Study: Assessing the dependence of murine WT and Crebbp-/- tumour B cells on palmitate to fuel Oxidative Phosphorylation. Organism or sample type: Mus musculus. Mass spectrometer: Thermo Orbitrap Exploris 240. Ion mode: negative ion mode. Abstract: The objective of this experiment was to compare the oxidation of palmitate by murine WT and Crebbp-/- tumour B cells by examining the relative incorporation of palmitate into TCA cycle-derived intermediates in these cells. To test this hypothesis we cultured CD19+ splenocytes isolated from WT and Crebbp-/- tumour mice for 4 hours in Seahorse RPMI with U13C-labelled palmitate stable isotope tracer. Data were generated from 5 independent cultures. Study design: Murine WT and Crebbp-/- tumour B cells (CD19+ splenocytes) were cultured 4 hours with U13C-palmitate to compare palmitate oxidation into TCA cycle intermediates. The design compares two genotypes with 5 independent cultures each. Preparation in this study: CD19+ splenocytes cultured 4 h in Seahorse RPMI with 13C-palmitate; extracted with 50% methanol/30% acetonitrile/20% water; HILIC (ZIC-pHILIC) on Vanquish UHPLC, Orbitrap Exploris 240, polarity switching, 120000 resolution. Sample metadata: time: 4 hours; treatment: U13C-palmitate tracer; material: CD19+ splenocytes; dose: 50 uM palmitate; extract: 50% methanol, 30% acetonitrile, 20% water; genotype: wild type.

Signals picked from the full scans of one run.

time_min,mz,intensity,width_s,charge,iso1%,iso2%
2.44,175.124,8.8e4,28,-,-,-
2.44,183.139,8.5e4,21,-,-,-
2.44,301.217,8.0e4,25,-,-,-
2.44,444.199,6.3e4,23,-,-,-
2.44,361.260,5.3e4,19,-,-,-
2.44,191.119,5.2e4,20,-,-,-
2.44,82.043,4.8e4,12,-,-,-
2.44,325.311,4.5e4,23,-,-,-
2.44,309.280,4.5e4,17,-,-,-
2.44,295.228,3.7e4,19,-,-,-
2.44,133.066,3.3e4,20,-,-,-
2.46,94.066,5.3e5,19,1,6,-
2.46,189.132,1.6e5,25,-,-,-
2.46,225.186,1.1e5,28,-,-,-
2.46,141.021,5.0e4,6,-,-,-
2.46,214.189,3.7e4,24,-,-,-
2.46,215.165,3.3e4,8,-,-,-
2.48,129.092,3.2e5,16,-,-,-
2.48,196.025,1.9e5,20,-,-,-
2.48,299.202,9.2e4,20,-,-,-
2.48,255.197,7.2e4,16,-,-,-
2.48,190.016,5.5e4,30,-,-,-
2.48,134.047,3.8e4,12,-,-,-
2.48,313.238,3.6e4,10,-,-,-
2.48,213.015,3.4e4,13,-,-,-
2.48,165.046,3.3e4,14,-,-,-
2.48,180.078,3.3e4,19,-,-,-
2.48,251.140,3.2e4,31,-,-,-
2.49,189.140,2.2e5,21,-,-,-
2.49,137.024,1.3e5,6,-,-,-
2.49,213.150,1.1e5,28,-,-,-
2.49,242.221,9.7e4,20,-,-,-
2.49,241.181,6.6e4,28,-,-,-
2.49,211.010,5.6e4,17,-,-,-
2.49,91.030,4.1e4,14,-,-,-
2.49,215.138,3.6e4,8,-,-,-
2.51,240.143,9.1e4,27,-,-,-
2.51,203.155,7.6e4,26,-,-,-
2.51,227.129,7.1e4,27,-,-,-
2.51,105.046,5.6e4,21,-,-,-
